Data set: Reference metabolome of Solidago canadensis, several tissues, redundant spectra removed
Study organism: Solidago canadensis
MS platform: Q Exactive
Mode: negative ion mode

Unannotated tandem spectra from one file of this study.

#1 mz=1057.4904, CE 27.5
[
| 1057.4894 | 1000 |;
| 925.4470 | 66 |;
| 599.3615 | 34 |;
| 581.3495 | 67 |;
| 485.3289 | 87 |;
| 467.3177 | 65 |;
| 139.0030 | 36 |;
| 131.0343 | 57 |;
| 113.0236 | 193 |;
| 111.0079 | 36 |;
| 99.0079 | 60 |;
| 95.0130 | 28 |;
| 89.0234 | 47 |;
| 85.0285 | 242 |
]

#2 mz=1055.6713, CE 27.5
[
| 407.1935 | 26 |;
| 388.2585 | 88 |;
| 387.2550 | 1000 |;
| 301.2180 | 153 |;
| 277.2179 | 237 |;
| 253.0934 | 24 |;
| 171.1023 | 416 |;
| 123.0807 | 21 |;
| 85.0285 | 196 |;
| 83.0492 | 53 |
]

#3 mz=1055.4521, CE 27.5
[
| 518.2122 | 98 |;
| 517.2087 | 849 |;
| 475.1983 | 43 |;
| 179.0345 | 63 |;
| 162.0273 | 36 |;
| 161.0238 | 1000 |;
| 135.0444 | 97 |;
| 133.0288 | 335 |;
| 132.0210 | 23 |
]

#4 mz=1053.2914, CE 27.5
[
| 725.1953 | 196 |;
| 594.1559 | 98 |;
| 593.1525 | 1000 |;
| 327.0881 | 641 |;
| 285.0411 | 684 |;
| 284.0332 | 327 |;
| 283.0257 | 199 |;
| 265.0875 | 153 |;
| 255.0304 | 247 |;
| 227.0350 | 96 |;
| 163.0395 | 76 |;
| 143.0497 | 146 |;
| 119.0495 | 128 |;
| 93.0336 | 151 |
]

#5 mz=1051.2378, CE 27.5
[
| 515.1207 | 112 |;
| 491.1205 | 63 |;
| 354.0919 | 57 |;
| 353.0883 | 1000 |;
| 192.0592 | 23 |;
| 191.0558 | 819 |;
| 179.0345 | 402 |;
| 173.0450 | 34 |;
| 161.0238 | 117 |;
| 135.0444 | 467 |;
| 134.0369 | 32 |;
| 133.0288 | 54 |;
| 93.0335 | 27 |;
| 85.0284 | 41 |
]

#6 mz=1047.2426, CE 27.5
[
| 531.1141 | 130 |;
| 515.1208 | 66 |;
| 369.0831 | 201 |;
| 354.0921 | 77 |;
| 353.0883 | 821 |;
| 191.0558 | 1000 |;
| 179.0346 | 364 |;
| 177.0189 | 124 |;
| 173.0451 | 105 |;
| 161.0239 | 56 |;
| 135.0444 | 424 |;
| 133.0288 | 57 |;
| 123.0444 | 170 |;
| 93.0336 | 71 |
]

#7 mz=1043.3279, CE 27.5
[
| 610.1510 | 142 |;
| 609.1477 | 1000 |;
| 301.0355 | 248 |;
| 300.0283 | 604 |;
| 272.0299 | 26 |;
| 271.0255 | 279 |;
| 255.0304 | 131 |;
| 243.0304 | 42 |;
| 178.9983 | 35 |;
| 151.0031 | 53 |
]

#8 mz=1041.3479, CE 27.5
[
| 624.1661 | 129 |;
| 623.1627 | 1000 |;
| 316.0550 | 37 |;
| 315.0515 | 532 |;
| 314.0439 | 256 |;
| 300.0278 | 214 |;
| 299.0204 | 225 |;
| 285.0410 | 37 |;
| 272.0310 | 33 |;
| 271.0253 | 244 |;
| 255.0303 | 94 |;
| 243.0301 | 136 |;
| 227.0349 | 28 |;
| 151.0031 | 21 |
]

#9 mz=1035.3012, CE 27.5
[
| 515.1198 | 98 |;
| 354.0920 | 54 |;
| 353.0883 | 868 |;
| 195.0659 | 43 |;
| 192.0592 | 29 |;
| 191.0558 | 1000 |;
| 179.0345 | 513 |;
| 173.0451 | 52 |;
| 161.0239 | 60 |;
| 135.0445 | 486 |;
| 134.0369 | 36 |;
| 133.0288 | 27 |;
| 93.0335 | 31 |;
| 85.0284 | 45 |
]

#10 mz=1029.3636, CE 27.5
[
| 538.1447 | 127 |;
| 537.1414 | 920 |;
| 477.1201 | 444 |;
| 311.0932 | 81 |;
| 281.0309 | 119 |;
| 267.1033 | 54 |;
| 196.0848 | 61 |;
| 195.0813 | 1000 |;
| 163.0396 | 187 |;
| 147.0446 | 138 |;
| 139.0395 | 74 |;
| 119.0495 | 241 |;
| 95.0493 | 100 |;
| 93.0336 | 90 |
]

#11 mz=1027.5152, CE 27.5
[
| 1027.5146 | 1000 |;
| 895.4722 | 208 |;
| 551.3765 | 51 |;
| 455.3542 | 64 |;
| 191.0559 | 88 |;
| 131.0343 | 142 |;
| 113.0236 | 77 |;
| 111.0079 | 62 |;
| 101.0234 | 42 |;
| 89.0234 | 68 |;
| 87.0077 | 79 |;
| 85.0284 | 95 |;
| 83.0127 | 39 |;
| 71.0127 | 107 |
]

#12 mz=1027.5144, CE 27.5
[
| 1027.5148 | 1000 |;
| 483.3500 | 45 |;
| 455.3544 | 61 |;
| 149.0450 | 53 |;
| 131.0344 | 59 |;
| 113.0236 | 122 |;
| 111.0080 | 74 |;
| 99.0079 | 41 |;
| 95.0129 | 48 |;
| 89.0234 | 113 |;
| 85.0285 | 121 |;
| 83.0128 | 51 |;
| 75.0077 | 31 |;
| 71.0127 | 146 |
]

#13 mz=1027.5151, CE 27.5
[
| 1027.5150 | 1000 |;
| 896.4747 | 54 |;
| 895.4719 | 220 |;
| 551.3758 | 52 |;
| 455.3542 | 68 |;
| 191.0559 | 103 |;
| 131.0344 | 158 |;
| 113.0236 | 86 |;
| 111.0079 | 71 |;
| 89.0234 | 68 |;
| 87.0077 | 92 |;
| 85.0285 | 103 |;
| 83.0128 | 48 |;
| 71.0127 | 124 |
]

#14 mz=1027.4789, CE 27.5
[
| 536.2599 | 121 |;
| 535.2567 | 1000 |;
| 493.2455 | 127 |;
| 475.2349 | 242 |;
| 447.2245 | 105 |;
| 331.1923 | 521 |;
| 161.0448 | 111 |;
| 161.0242 | 118 |;
| 113.0236 | 174 |;
| 101.0235 | 360 |;
| 89.0235 | 121 |;
| 83.0128 | 129 |;
| 73.0284 | 271 |;
| 71.0127 | 377 |
]

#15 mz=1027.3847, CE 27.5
[
| 515.1209 | 117 |;
| 354.0922 | 81 |;
| 353.0885 | 1000 |;
| 192.0592 | 34 |;
| 191.0559 | 950 |;
| 180.0380 | 25 |;
| 179.0346 | 468 |;
| 173.0452 | 49 |;
| 161.0240 | 63 |;
| 135.0445 | 465 |;
| 134.0368 | 33 |;
| 111.0444 | 24 |;
| 93.0336 | 34 |;
| 85.0284 | 57 |
]

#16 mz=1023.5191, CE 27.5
[
| 391.2137 | 71 |;
| 373.2028 | 92 |;
| 350.2062 | 45 |;
| 349.2028 | 576 |;
| 332.1956 | 92 |;
| 331.1922 | 1000 |;
| 313.1817 | 39 |;
| 205.0869 | 117 |;
| 191.0711 | 165 |;
| 163.1123 | 25 |;
| 127.0757 | 72 |;
| 113.0236 | 32 |;
| 101.0234 | 27 |;
| 71.0127 | 29 |
]

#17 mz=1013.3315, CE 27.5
[
| 567.1519 | 1000 |;
| 419.0992 | 298 |;
| 349.0935 | 697 |;
| 217.0505 | 669 |;
| 201.0399 | 339 |;
| 193.0504 | 407 |;
| 175.0396 | 722 |;
| 173.0603 | 647 |;
| 160.0161 | 576 |;
| 158.0368 | 670 |;
| 147.0445 | 250 |;
| 134.0366 | 508 |;
| 132.0210 | 159 |;
| 87.0077 | 291 |
]

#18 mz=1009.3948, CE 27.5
[
| 391.2140 | 27 |;
| 373.2031 | 42 |;
| 349.2029 | 221 |;
| 332.1957 | 91 |;
| 331.1924 | 1000 |;
| 313.1819 | 25 |;
| 221.0824 | 22 |;
| 205.0869 | 116 |;
| 191.0711 | 170 |;
| 127.0758 | 25 |
]

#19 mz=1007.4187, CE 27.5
[
| 1007.4188 | 1000 |;
| 927.4628 | 35 |;
| 439.3230 | 59 |;
| 373.0452 | 62 |;
| 191.0558 | 22 |;
| 161.0451 | 47 |;
| 114.0271 | 18 |;
| 113.0236 | 762 |;
| 96.9592 | 385 |;
| 95.0129 | 154 |;
| 89.0234 | 107 |;
| 85.0285 | 417 |;
| 79.9562 | 29 |;
| 71.0127 | 295 |
]

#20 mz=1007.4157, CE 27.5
[
| 964.4290 | 90 |;
| 963.4254 | 364 |;
| 523.2926 | 104 |;
| 458.1400 | 54 |;
| 457.1363 | 609 |;
| 439.1256 | 27 |;
| 163.0396 | 597 |;
| 120.0528 | 37 |;
| 119.0495 | 1000 |;
| 113.0236 | 40 |;
| 101.0236 | 48 |;
| 85.0285 | 42 |;
| 72.9920 | 54 |;
| 71.0127 | 65 |
]

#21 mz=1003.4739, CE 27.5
[
| 1003.4738 | 1000 |;
| 642.2313 | 34 |;
| 641.2275 | 261 |;
| 572.1562 | 142 |;
| 556.1918 | 36 |;
| 555.1885 | 202 |;
| 540.1647 | 88 |;
| 495.1708 | 55 |;
| 481.1541 | 172 |;
| 361.2391 | 157 |;
| 319.2287 | 54 |;
| 302.2214 | 33 |;
| 301.2181 | 369 |;
| 203.1439 | 39 |
]

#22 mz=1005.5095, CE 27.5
[
| 843.4554 | 382 |;
| 511.2562 | 261 |;
| 493.2459 | 603 |;
| 451.2348 | 238 |;
| 421.2245 | 201 |;
| 391.2137 | 220 |;
| 373.2028 | 450 |;
| 349.2029 | 859 |;
| 331.1924 | 1000 |;
| 313.1823 | 211 |;
| 205.0870 | 339 |;
| 191.0713 | 279 |;
| 127.0758 | 304 |;
| 125.0238 | 274 |
]
